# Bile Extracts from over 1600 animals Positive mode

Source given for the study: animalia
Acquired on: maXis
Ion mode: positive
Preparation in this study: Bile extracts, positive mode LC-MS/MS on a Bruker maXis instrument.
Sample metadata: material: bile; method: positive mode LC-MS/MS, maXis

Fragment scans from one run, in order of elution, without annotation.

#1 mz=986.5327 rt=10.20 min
146.9823:18 226.9521:5 421.2224:6 577.5376:7 599.4655:11 599.5048:20 600.5082:10 723.4239:8 723.4952:26 724.5115:17 778.5228:12 779.5202:7 782.5648:100 783.3867:5 783.4627:10 783.5725:44 784.5836:10 850.5568:7

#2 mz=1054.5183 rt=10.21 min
146.9826:25 200.9562:6 226.9563:7 599.5036:10 600.5010:11 723.3889:6 723.4760:29 724.4609:10 724.4902:8 778.5332:21 779.5244:16 780.5402:8 782.5734:100 783.5740:68 784.5724:22 809.6068:6 850.5621:5 858.6072:5

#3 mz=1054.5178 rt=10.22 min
146.9819:22 270.9720:9 596.4788:7 599.5156:13 600.5110:10 719.4520:6 723.4954:28 724.4393:7 724.4929:14 725.4999:8 778.5375:13 779.5576:6 781.5703:7 782.4684:24 782.5605:100 783.5674:61 784.5530:15 850.5214:7

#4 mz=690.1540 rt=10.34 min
216.9176:10 226.0427:13 226.9470:23 227.0395:10 343.0072:8 357.0675:8 360.0243:8 361.0256:10 362.0176:15 411.2757:7 431.0902:11 432.0832:9 494.2705:7 686.4083:7 686.4426:12 687.4522:7 687.6152:14 690.1500:100

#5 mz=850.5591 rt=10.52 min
146.9833:100 467.2464:5 577.5212:29 578.5170:9 579.5164:5 595.4477:6 597.4756:5 599.5009:44 600.5028:15 723.3693:4 723.4957:48 724.4993:27 725.4976:7 780.5427:4 782.3764:4 782.5684:100 783.5701:45 784.5742:16

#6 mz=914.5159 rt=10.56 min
146.9818:100 200.9551:13 226.9520:16 577.5216:30 595.4650:24 599.4502:16 599.5054:50 719.4858:12 723.4387:16 723.4977:60 724.5080:21 778.5379:56 779.5067:17 779.5624:18 780.5451:14 782.4291:13 782.5704:100 783.5822:25

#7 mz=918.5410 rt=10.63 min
146.9820:82 164.9940:8 577.5142:21 578.5168:8 595.4764:6 599.4936:42 600.5016:22 601.5036:6 723.3539:7 723.4922:50 724.4877:20 725.4985:7 782.3852:7 782.5688:100 783.4800:13 783.5656:49 784.5344:11 784.5770:18

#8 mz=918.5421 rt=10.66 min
146.9420:5 146.9814:67 577.5143:16 578.5186:7 596.4686:5 599.4891:31 600.4568:9 600.4957:16 723.4854:46 724.4862:21 778.5359:9 779.5416:5 780.5486:6 782.5636:100 783.4451:5 783.5737:39 784.5170:5 784.5781:14

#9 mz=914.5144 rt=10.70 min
146.9815:89 226.9558:23 441.2352:7 577.5026:17 595.4404:25 599.4370:7 599.5083:45 600.4839:8 719.4661:14 720.4752:9 723.4397:18 723.4915:51 724.5110:15 778.5214:34 779.5377:19 780.5511:13 782.5670:100 783.5621:21

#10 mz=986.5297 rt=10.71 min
146.9811:60 226.9472:9 577.4981:10 599.4946:19 600.5038:13 719.4810:7 723.4914:38 724.4789:12 724.5150:12 778.5317:13 779.5383:13 780.5433:11 782.4734:19 782.5659:100 783.5664:55 784.5775:17 785.5778:8 850.5561:9

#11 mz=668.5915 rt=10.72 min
158.9614:7 185.8900:5 226.9491:16 264.2621:6 265.2570:5 270.9728:10 283.2701:7 311.2945:79 312.3000:18 313.2749:5 327.2194:7 666.6344:6 666.6654:7 668.5885:100

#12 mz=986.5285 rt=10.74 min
146.9805:38 577.5232:12 599.4937:20 600.4284:6 600.4951:7 720.4595:6 723.4966:35 724.4404:8 724.4996:12 778.5366:16 779.5394:14 780.5544:7 782.5557:100 783.5714:49 784.5101:5 784.5593:12 850.5726:8

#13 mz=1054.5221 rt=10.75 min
146.9817:20 226.9487:14 294.9426:6 362.9072:6 577.5062:6 599.5039:8 600.4945:9 723.4915:30 724.4969:15 778.5120:11 779.4790:7 779.5493:14 780.5490:7 782.4009:11 782.5655:100 783.5719:65 784.5715:16 850.5583:8

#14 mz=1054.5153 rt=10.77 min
146.9806:15 226.9559:10 577.5320:8 595.4772:7 599.5080:13 723.4963:19 724.5040:12 778.4702:8 778.5327:21 779.4736:8 779.5410:12 780.5557:10 782.4236:12 782.5526:100 783.5696:43 784.5754:29 850.5201:9 850.5599:10

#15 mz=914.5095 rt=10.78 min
146.9827:86 164.9988:13 226.9527:14 573.4848:14 577.5217:21 595.4586:22 596.4672:9 599.5045:50 719.4610:19 723.4880:52 724.4661:10 724.5007:11 778.5380:57 779.5193:21 780.5514:15 782.4565:10 782.5728:100 783.5646:13

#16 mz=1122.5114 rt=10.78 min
146.9764:7 270.9780:10 294.9393:11 599.4789:7 719.4720:12 723.4754:21 724.4895:18 778.3896:7 778.5225:15 779.5430:13 782.2734:8 782.5696:100 783.5310:25 783.5782:47 784.5627:17 846.5529:7 850.5632:12 851.5453:9

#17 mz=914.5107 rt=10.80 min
146.9834:73 158.9645:11 226.9488:18 573.4852:9 577.5169:23 578.5319:9 595.4806:22 596.4651:13 599.5027:40 719.4708:32 720.4587:13 723.4964:50 724.4775:12 778.5392:44 779.5342:35 780.5309:12 782.5645:100 783.5688:25

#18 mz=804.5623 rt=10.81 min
135.0055:11 146.9831:100 164.9824:10 184.0750:43 226.9471:11 603.5364:20 619.4702:11 621.4887:15 622.5045:8 625.4326:7 625.5200:33 743.4407:10 747.5027:9 749.4832:12 749.5214:18 802.5015:7 802.5449:8 804.5585:8

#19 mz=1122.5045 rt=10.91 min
146.9764:16 226.9530:7 362.8746:7 362.9342:11 723.4908:20 724.4543:13 724.4960:15 778.5445:15 779.5080:11 780.4833:9 782.5656:100 783.4000:8 783.5641:54 784.5860:24 850.4943:8 850.5663:9 851.5017:8 851.5717:15

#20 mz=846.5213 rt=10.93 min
146.9809:100 226.9540:12 573.4845:12 577.5121:20 595.4639:48 596.4698:12 599.5062:41 719.4604:30 720.4642:11 723.3947:9 723.4896:53 724.4836:10 778.4349:11 778.5346:58 779.5281:22 780.5590:15 782.5602:74 783.5643:17

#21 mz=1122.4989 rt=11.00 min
226.9489:10 474.9158:8 595.4609:8 599.4905:11 600.4918:6 719.4680:9 723.4893:11 778.5311:13 779.5391:17 780.5306:7 782.4316:10 782.5580:100 783.4711:12 783.5662:36 784.4945:11 784.5661:15 850.5557:18 852.5789:7

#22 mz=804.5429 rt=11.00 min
146.9805:100 184.0751:38 185.0766:7 226.9484:13 313.2622:7 467.2441:9 598.4896:6 599.4818:6 603.5289:15 619.4274:6 619.4808:9 621.4858:10 622.4620:7 625.5216:29 743.4601:7 747.4507:10 749.4987:26 804.5539:12

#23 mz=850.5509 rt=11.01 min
146.9807:80 577.5134:17 578.5261:9 595.4664:6 596.4613:9 599.5032:39 600.5020:17 601.5024:8 720.4657:6 723.4919:43 724.4148:6 724.4968:22 725.4931:6 779.5377:8 782.4552:10 782.5620:100 783.5743:44 784.5719:13

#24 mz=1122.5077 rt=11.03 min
146.9818:8 218.9126:8 599.4805:9 723.4988:15 724.4897:12 778.5425:21 779.5323:22 780.5422:8 782.5663:100 783.5201:19 783.5600:33 784.5411:11 784.5887:13 808.5895:8 850.5334:8 850.6046:10 851.4979:8 851.5679:7

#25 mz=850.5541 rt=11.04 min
146.9821:97 577.5231:27 578.5114:9 595.4688:7 596.4714:9 599.4526:16 599.5024:53 600.5035:25 720.4590:7 723.4923:61 724.5015:20 725.5045:11 779.5319:8 782.4679:14 782.5674:100 783.4363:6 783.5585:39 784.5722:16

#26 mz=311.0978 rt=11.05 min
259.0675:8 264.0527:12 279.0718:100 280.0772:17 311.1003:16

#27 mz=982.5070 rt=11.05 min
146.9828:36 226.9500:12 265.2456:7 577.5006:8 595.4460:15 596.4842:7 599.4791:12 600.5055:7 719.4539:19 720.4412:7 723.4952:33 778.5353:71 779.5366:26 780.5518:10 782.4105:8 782.5599:100 783.5630:19 850.5468:9

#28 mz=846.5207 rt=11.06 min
146.9827:100 164.9905:7 226.9519:13 573.4898:10 577.5162:17 595.4729:33 596.4694:10 597.4764:8 599.4911:32 719.4637:18 720.4579:16 723.4949:45 778.5367:31 779.5300:21 780.5308:7 782.4622:9 782.5695:52 783.5750:11

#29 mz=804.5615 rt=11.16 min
146.9820:100 184.0740:38 226.9476:18 599.4990:10 603.5316:18 619.4029:8 619.4423:9 619.4842:7 620.4718:9 621.4706:12 621.5001:12 623.5001:9 625.5223:28 743.4715:16 745.4467:11 747.5081:8 749.5175:22 802.5468:9

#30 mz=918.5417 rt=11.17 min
146.9805:68 147.9869:7 577.5141:17 578.5227:11 595.4686:9 596.4632:7 599.5014:35 600.5095:16 723.4963:53 724.5008:21 778.5240:11 779.5255:15 780.5112:8 782.3885:7 782.5626:100 783.4798:7 783.5706:47 784.5587:10

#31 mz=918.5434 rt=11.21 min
146.9818:72 164.9941:9 577.5224:13 578.5356:9 595.4694:11 599.4133:7 599.5062:28 600.5070:15 723.4951:35 724.4965:12 778.5170:9 778.5489:9 779.5475:9 780.5467:8 782.4391:10 782.5664:100 783.5699:55 784.5645:12

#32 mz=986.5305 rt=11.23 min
146.9825:47 270.9826:7 578.5191:9 595.4611:10 599.5024:25 600.5072:15 719.4439:9 720.4700:8 723.4996:38 724.5005:16 778.5242:14 779.5417:15 780.5329:8 782.4203:7 782.5641:100 783.5634:49 784.5795:9 850.5516:8

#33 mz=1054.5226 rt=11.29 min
146.9800:28 226.9614:7 430.9205:8 498.8947:7 577.5073:7 599.5056:15 600.5145:7 723.4811:21 724.4643:7 724.5026:16 725.4960:7 778.5400:27 779.5350:19 780.5336:10 782.4329:9 782.5762:100 783.5685:39 784.5784:15

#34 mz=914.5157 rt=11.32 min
146.9805:96 158.9650:13 467.2547:11 573.4755:11 577.5330:17 595.4705:34 596.4499:21 599.4913:43 600.4881:11 719.4587:41 720.4354:16 723.4963:45 724.4547:12 778.5374:70 779.5480:34 780.5402:16 782.5600:100 783.5613:16

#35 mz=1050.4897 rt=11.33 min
146.9815:26 577.5153:8 595.4290:10 596.4587:9 599.4907:19 719.4771:10 720.4547:10 723.4936:26 724.5151:11 778.5368:58 779.4647:7 779.5322:36 780.4990:7 780.5593:9 782.4631:12 782.5661:100 783.5508:28 850.5652:13

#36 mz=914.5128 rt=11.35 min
146.9821:100 226.9512:15 573.4940:12 577.5172:12 595.3568:12 595.4711:36 596.4628:15 599.4661:26 599.4999:31 719.4517:28 720.4590:14 723.4980:49 778.4653:17 778.5227:73 779.5237:24 780.5482:19 782.5626:97 783.5659:15

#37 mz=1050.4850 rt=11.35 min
146.9798:37 226.9529:7 573.4870:8 577.5109:8 595.4608:12 719.4630:16 720.4662:15 723.4951:27 724.4930:9 778.5326:66 779.5393:20 780.5582:12 782.3821:7 782.5700:100 783.5392:15 783.5795:22 784.5584:9 808.6034:9

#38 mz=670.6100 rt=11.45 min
135.0038:6 158.9634:9 226.9564:9 311.2581:7 311.2840:5 312.2905:4 418.8173:3 667.6559:4 670.6042:100

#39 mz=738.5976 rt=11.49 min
121.0387:7 135.0072:10 146.9685:6 158.9620:6 184.0719:27 226.9518:10 327.2247:7 430.9099:6 535.4448:11 557.4403:13 595.3891:6 670.4324:7 670.5175:23 670.6048:100 671.6132:71 672.5997:16

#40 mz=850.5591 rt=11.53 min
146.9825:100 577.4990:15 577.5250:19 578.5403:10 595.4763:7 599.5015:51 600.5055:19 720.4711:7 723.4974:56 724.4300:8 724.4982:30 725.5129:7 778.5478:11 779.5375:11 780.5497:8 782.5704:98 783.5726:47 784.5619:9

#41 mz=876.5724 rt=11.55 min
146.9820:100 158.9672:29 226.9487:20 603.5484:13 604.5176:9 623.5018:11 625.5137:39 626.5240:21 670.6125:19 749.5109:45 751.5187:17 752.5148:10 808.4983:12 808.5766:69 809.5759:37 810.6154:38 811.5433:11 811.6005:9

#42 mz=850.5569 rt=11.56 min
146.9817:100 158.9646:9 226.9526:8 577.5238:24 578.5160:8 595.4608:10 599.4971:48 600.5006:19 719.4611:13 723.4909:45 724.5027:26 725.4930:8 778.5389:8 779.5332:13 780.5495:12 782.5706:94 783.5745:42 784.5716:11

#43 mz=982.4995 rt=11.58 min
146.9810:51 158.9708:18 226.9518:51 577.5192:9 595.4672:24 599.4897:21 600.4788:10 600.5128:10 719.4479:28 720.4735:10 723.4923:39 724.4893:14 778.4597:23 778.5352:88 779.5341:55 780.5258:21 782.5681:100 783.5610:22

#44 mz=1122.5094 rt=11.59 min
146.9846:13 226.9530:23 294.9422:7 362.9281:12 719.4598:7 723.4953:12 724.4626:9 724.5051:6 778.4609:8 778.5295:24 779.5487:9 780.4867:6 782.5658:100 783.5618:33 784.5620:15 808.5884:6 850.5111:9 850.5660:11

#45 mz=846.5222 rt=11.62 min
146.9812:100 158.9619:8 164.9918:11 226.9517:17 573.4858:12 577.5070:11 595.4531:44 596.4719:18 597.4781:8 599.5030:28 719.4500:31 720.4658:16 723.4957:52 778.5350:84 779.5417:25 780.5511:12 782.5670:56 783.5826:14

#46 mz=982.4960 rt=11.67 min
146.9796:54 158.9626:12 226.9516:31 577.5168:12 595.4034:10 595.4626:20 599.4930:17 719.4534:32 720.4521:11 723.4136:9 723.4892:32 724.4891:22 778.5319:71 779.5400:44 780.5386:11 782.5684:100 783.4717:8 783.5687:19

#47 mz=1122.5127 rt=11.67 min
146.9819:13 226.9540:24 362.9248:6 599.4994:9 719.4537:12 723.4844:15 724.4990:11 778.5259:33 779.5419:24 780.5394:18 782.4216:10 782.5676:100 783.4333:8 783.5064:11 783.5802:51 784.5876:17 850.5503:11 851.5433:9

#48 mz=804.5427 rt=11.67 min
146.9823:93 158.9682:13 184.0732:100 226.9366:11 599.4890:11 603.4819:9 603.5456:14 619.4740:14 620.4827:12 621.4810:22 622.4865:15 623.5062:13 625.5133:26 670.6069:18 745.4730:10 746.5049:10 749.5120:14 804.5500:14

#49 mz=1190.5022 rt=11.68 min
146.9814:19 226.9495:15 356.0770:11 719.4498:12 723.4637:13 724.4888:10 778.5328:18 779.4864:13 779.5393:23 780.5510:11 782.4870:14 782.5739:100 783.4487:10 783.5717:37 784.5778:12 850.5685:12 851.4992:8 851.5723:9

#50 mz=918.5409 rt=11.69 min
146.9820:100 226.9495:22 467.2502:10 577.5191:28 578.5211:9 595.4688:13 599.4946:34 600.5139:22 719.4623:11 720.4707:12 723.4922:46 724.5068:16 725.5035:11 778.5301:12 779.5426:17 782.5685:98 783.5720:33 784.5703:13

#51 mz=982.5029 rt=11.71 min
146.9800:57 158.9627:13 164.9941:13 226.9537:25 577.5211:10 595.4638:26 596.4833:11 599.5016:26 719.4679:20 720.4667:20 723.5050:30 724.4973:16 778.5408:71 779.5479:55 780.5403:29 782.5690:100 783.5581:21 784.5110:8

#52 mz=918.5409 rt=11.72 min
146.9596:14 146.9823:72 164.9958:9 226.9507:13 577.5096:12 578.5157:11 595.4487:8 599.4944:36 600.4968:15 719.4514:9 723.4921:41 724.5007:30 778.5340:17 779.5369:20 780.5358:10 782.5623:100 783.5673:49 784.5681:12

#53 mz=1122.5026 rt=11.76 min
146.9832:36 226.9509:15 595.4656:9 599.4825:6 723.4913:18 725.5258:6 778.4786:10 778.5308:30 779.5369:17 780.5491:19 782.5646:100 783.5712:42 784.5705:24 785.5898:7 808.5881:7 810.5970:12 850.5312:15 851.5540:10

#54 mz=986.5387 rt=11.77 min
146.9820:51 164.9967:11 226.9516:7 577.5187:10 595.4843:6 596.4886:6 599.5057:17 600.4903:9 719.4624:9 723.4873:36 724.4996:14 778.5402:24 779.5427:19 780.5449:9 782.5701:100 783.5636:42 784.5809:13 850.5582:6

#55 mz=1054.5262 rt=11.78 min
146.9835:24 226.9542:9 595.4843:9 599.5045:14 600.5180:8 719.4355:6 723.5103:22 724.5143:13 778.5470:30 779.5445:25 780.5439:13 782.3589:6 782.4664:14 782.5656:100 783.5746:61 784.5798:16 850.5427:6 850.6048:6

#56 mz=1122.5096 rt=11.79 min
146.9822:8 226.9496:8 270.9718:6 498.9109:6 719.4644:7 723.4813:16 724.4949:11 778.5368:40 779.4746:10 779.5499:30 780.5522:9 782.5717:100 783.5790:48 784.5077:7 784.5812:18 829.5574:6 850.5527:15 851.5879:9

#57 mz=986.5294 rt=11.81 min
146.9828:39 226.9547:14 577.5328:6 595.4614:8 599.5011:17 719.4406:6 719.4677:8 720.4485:6 721.4728:6 723.4870:31 724.4941:15 778.5378:25 779.5410:28 780.5307:11 782.5651:100 783.5776:47 784.5759:16 850.5422:7

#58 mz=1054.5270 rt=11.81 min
146.9825:18 226.9520:12 577.5217:6 599.4086:5 599.5030:20 719.4710:11 723.4872:13 724.4990:14 778.5341:24 779.4780:7 779.5357:23 780.5355:8 782.4785:14 782.5632:100 783.5676:47 784.5667:13 850.5591:11 851.5440:5

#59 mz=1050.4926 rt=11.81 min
146.9829:27 226.9543:10 294.9339:8 430.9247:11 577.5168:9 595.4694:20 599.5074:9 719.4592:32 720.4745:15 721.4719:9 723.5078:19 724.4970:17 778.4618:34 778.5275:74 779.5437:38 780.5426:14 782.5726:100 783.5606:31

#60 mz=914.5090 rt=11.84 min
146.9808:100 226.9471:16 573.4865:13 574.4884:6 577.5231:12 595.4690:28 596.4655:8 599.5046:29 600.5032:9 719.4597:39 720.4587:15 721.4437:8 723.4897:39 778.5342:69 779.5416:45 780.5405:16 782.5646:79 783.5558:21

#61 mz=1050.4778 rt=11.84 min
146.9817:42 226.9484:13 362.9133:9 595.4663:13 599.5103:18 719.4574:18 720.4560:10 723.4837:30 778.5363:100 779.5400:39 780.5314:14 782.4553:15 782.5678:75 783.4971:12 783.5599:27 808.6088:9 846.5177:10 850.5524:13

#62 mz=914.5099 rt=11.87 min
146.9814:100 430.9142:8 573.4996:9 577.5054:9 595.4692:38 596.4708:21 599.4968:38 719.4589:55 720.4273:9 720.4628:15 721.4837:7 723.4899:42 724.4980:7 778.5327:80 779.5358:30 780.5469:13 782.5618:72 783.5607:14

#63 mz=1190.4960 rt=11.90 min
146.9752:7 226.9513:11 355.0706:7 723.4788:10 778.5243:27 779.5423:28 782.4906:19 782.5676:100 783.4150:7 783.4909:9 783.5726:44 784.5290:10 784.5738:12 785.5717:7 808.5712:10 808.6168:8 810.5981:7 850.5424:14

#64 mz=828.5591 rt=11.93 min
146.9420:9 146.9810:100 164.9914:17 184.0792:9 226.9502:41 421.2102:8 623.5227:14 624.5135:11 645.4841:81 646.4069:9 646.4862:30 649.4985:18 769.4236:11 769.4819:35 770.4884:15 771.4901:10 773.4995:11 828.5509:25

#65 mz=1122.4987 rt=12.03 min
146.9792:14 226.9465:8 599.4749:9 719.4501:11 723.4412:7 723.4890:26 724.4882:9 778.4998:28 779.5471:23 780.5038:11 782.4266:12 782.5682:100 783.4826:12 783.5734:52 784.5663:16 847.5361:8 850.5490:17 851.5605:11

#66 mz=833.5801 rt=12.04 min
97.0978:13 146.9813:100 164.9934:15 184.0686:20 226.9474:22 270.9739:16 341.2990:16 627.5330:15 646.4874:23 647.4866:14 649.5023:47 650.5223:19 651.5180:32 652.5396:18 773.5007:18 775.5250:19 776.5237:14 829.5480:13

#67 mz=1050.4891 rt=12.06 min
146.9798:16 226.9453:12 595.4699:13 596.4694:10 599.4988:17 719.4758:16 720.4716:12 723.4384:8 723.4973:36 778.4055:11 778.5247:71 779.4811:13 779.5363:43 780.4884:10 780.5435:13 782.5703:100 783.5555:40 784.5670:9

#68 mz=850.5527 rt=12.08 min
146.9830:100 577.4832:9 577.5231:23 578.5248:10 595.4731:9 596.4774:11 599.5026:39 600.5068:16 719.4651:10 720.4594:8 723.4965:53 724.4926:20 778.5414:15 779.5330:12 782.4297:10 782.5702:100 783.5692:34 784.5730:12

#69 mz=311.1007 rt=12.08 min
264.0471:7 279.0765:100 280.0773:14 311.0977:16

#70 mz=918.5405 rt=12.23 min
146.9812:66 226.9503:16 362.9233:6 577.5176:16 595.4685:19 596.4716:9 599.4988:35 600.4988:9 719.4573:15 720.4700:9 723.4904:44 724.4953:14 778.5363:20 779.5325:17 780.5392:11 782.5672:100 783.5703:39 784.5626:13

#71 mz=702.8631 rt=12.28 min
158.9657:19 184.0728:83 185.0773:6 226.9511:100 294.9366:4 362.9212:11

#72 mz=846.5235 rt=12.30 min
146.9817:100 200.9512:8 226.9531:26 573.4872:15 574.4921:12 577.5246:13 595.4705:53 596.4749:19 597.4785:8 599.5025:28 719.4644:52 720.4686:29 723.4885:29 778.5358:72 779.5414:29 780.5479:18 782.5668:58 783.5717:9

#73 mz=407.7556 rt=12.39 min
125.0023:29 163.0142:64 174.9882:21 184.0741:100 189.0084:25 203.0202:24 225.0421:21 227.0322:18 239.0573:22 255.9961:22 331.1395:31 333.1525:61 334.1579:18 335.1641:32 337.1833:19 351.1661:17 354.1821:23 355.1912:53

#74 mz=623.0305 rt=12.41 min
289.9310:9 331.9586:15 349.9674:6 351.9572:11 373.9698:7 393.9710:22 413.9741:16 415.9698:19 455.9865:24 457.9924:7 475.9966:17 477.9839:34 478.9887:7 540.0070:100 541.0136:17 557.9642:8 558.0187:30 623.0318:83
